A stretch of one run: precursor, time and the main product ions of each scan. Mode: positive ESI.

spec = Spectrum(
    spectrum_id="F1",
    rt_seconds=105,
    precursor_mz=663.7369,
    mz_array=[495.155,496.237,551.231,552.276,553.247,606.209,607.260,607.526,608.251,609.245,617.014,628.023,647.320],
    intensity_array=[16,10,53,20,6,3,100,5,38,4,3,2,4]
)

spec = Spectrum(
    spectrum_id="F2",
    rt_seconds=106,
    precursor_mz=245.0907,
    mz_array=[102.052,120.059,123.017,144.098,149.084,157.021,157.865,158.990,163.178,171.959,172.921,186.928,187.928,191.893,193.084,196.959,197.799,199.976,203.069,203.907,216.022,217.115,225.999,226.151,227.209,228.053,228.929],
    intensity_array=[10,100,3,40,12,13,10,7,18,18,27,56,23,2,8,14,4,61,15,47,23,95,5,5,7,25,15]
)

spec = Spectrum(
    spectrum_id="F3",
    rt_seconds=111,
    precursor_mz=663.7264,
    mz_array=[495.240,496.224,551.251,551.667,552.250,553.216,602.030,607.284,607.698,608.318,609.232,609.416,616.138,616.985,647.281,648.331],
    intensity_array=[15,6,68,3,25,5,3,100,3,52,6,2,2,2,2,3]
)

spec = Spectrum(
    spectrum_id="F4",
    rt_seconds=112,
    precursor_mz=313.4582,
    mz_array=[110.084,121.053,136.993,197.241,204.023,212.241,221.142,227.908,238.928,239.284,243.209,244.304,253.241,256.032,257.103,257.990,268.772,271.150,272.083,273.803,277.001,284.086,289.939,291.959,294.928,295.128,296.075,308.737],
    intensity_array=[35,22,33,48,31,22,33,47,28,25,24,21,21,27,100,21,22,26,19,20,56,29,36,26,21,30,71,44]
)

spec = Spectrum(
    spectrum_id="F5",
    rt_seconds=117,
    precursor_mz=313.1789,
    mz_array=[103.116,109.137,123.131,163.108,170.209,173.146,188.115,190.934,206.861,221.122,226.022,235.959,239.148,241.209,246.241,248.937,257.098,266.142,267.180,267.863,270.741,282.209,284.022,284.741,294.151,294.976,300.150,307.242],
    intensity_array=[58,32,54,61,35,19,38,24,30,39,29,35,100,48,24,35,41,21,31,31,30,36,19,29,41,98,21,49]
)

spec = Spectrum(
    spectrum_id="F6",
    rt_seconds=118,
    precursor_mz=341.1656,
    mz_array=[111.112,163.210,179.175,188.977,209.042,212.867,223.084,225.978,227.960,236.053,242.959,247.272,276.865,281.933,293.981,294.223,294.928,302.991,312.031,313.147,320.897,321.748,322.160,323.195,325.135,325.808,328.055,332.897],
    intensity_array=[25,40,50,38,31,43,24,34,45,28,24,49,28,31,61,33,43,31,27,34,36,31,42,100,39,37,77,37]
)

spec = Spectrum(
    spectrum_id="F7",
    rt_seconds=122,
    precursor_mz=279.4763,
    mz_array=[125.116,142.121,153.070,167.032,180.047,182.053,190.115,194.209,200.993,202.084,205.083,207.079,219.010,220.013,231.132,236.275,236.897,239.078,239.803,245.134,249.053,252.904,253.186,259.874,260.996,263.075,263.238,263.897],
    intensity_array=[32,21,26,20,81,30,21,29,76,16,100,20,60,94,36,41,17,16,18,41,17,39,13,39,50,85,17,42]
)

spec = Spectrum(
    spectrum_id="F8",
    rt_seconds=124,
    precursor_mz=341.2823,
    mz_array=[111.111,121.105,123.085,183.021,204.053,216.115,233.084,262.729,280.939,283.269,285.209,296.058,298.147,304.116,305.022,312.184,314.179,314.834,316.883,318.827,319.971,323.089,323.314,323.834,328.023,336.812,337.657,339.063],
    intensity_array=[100,46,44,44,37,45,43,98,53,59,73,43,72,61,73,99,88,52,43,54,53,78,47,61,48,37,42,78]
)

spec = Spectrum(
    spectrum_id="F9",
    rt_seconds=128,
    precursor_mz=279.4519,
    mz_array=[121.085,123.059,137.147,161.084,162.116,165.053,181.162,205.094,218.946,219.984,221.908,233.053,234.952,236.071,237.975,243.241,243.928,244.119,244.740,248.210,251.969,258.119,259.148,259.824,261.180,263.058,263.316,274.990],
    intensity_array=[30,67,21,40,46,31,100,98,91,70,29,33,48,49,76,34,23,40,22,52,59,31,22,62,67,73,70,27]
)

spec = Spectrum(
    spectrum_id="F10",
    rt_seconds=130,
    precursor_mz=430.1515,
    mz_array=[178.022,191.772,239.992,282.121,300.081,310.125,313.247,338.090,348.916,355.959,369.957,383.098,384.183,384.958,385.150,393.017,401.319,401.785,402.173,403.063,404.135,404.699,405.936,406.305,406.777,411.276,412.908,418.842],
    intensity_array=[24,20,19,21,23,100,15,84,19,19,21,18,16,24,30,38,17,36,27,43,31,26,24,30,19,20,28,15]
)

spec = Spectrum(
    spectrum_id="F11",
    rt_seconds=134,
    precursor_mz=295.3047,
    mz_array=[117.113,122.926,125.084,139.053,211.206,217.927,219.146,223.123,232.083,234.834,235.840,237.272,238.209,239.123,240.182,246.147,248.010,249.146,252.052,259.021,265.053,266.080,274.086,275.949,277.084,278.297,281.050,284.168],
    intensity_array=[15,8,24,14,47,14,15,67,13,36,22,24,12,52,24,19,67,17,9,30,29,30,100,28,58,52,68,47]
)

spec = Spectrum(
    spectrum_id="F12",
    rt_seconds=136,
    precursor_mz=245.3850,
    mz_array=[120.078,121.991,131.079,135.052,139.053,144.084,150.928,163.206,164.823,172.147,179.927,181.084,183.987,189.089,195.866,199.022,200.047,201.052,202.895,209.115,217.027,220.865,221.928,225.969,228.836,229.044],
    intensity_array=[91,11,7,7,29,100,51,5,3,43,24,50,5,24,37,32,35,11,13,16,88,20,36,36,39,23]
)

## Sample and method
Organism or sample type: Fungi
Mass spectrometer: amaZon X
Preparation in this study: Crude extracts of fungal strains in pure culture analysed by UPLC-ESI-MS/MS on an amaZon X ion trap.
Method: UPLC-ESI-MS/MS, amaZon X
Setting: root endosphere isolate
Material: crude extract of pure fungal culture
Title: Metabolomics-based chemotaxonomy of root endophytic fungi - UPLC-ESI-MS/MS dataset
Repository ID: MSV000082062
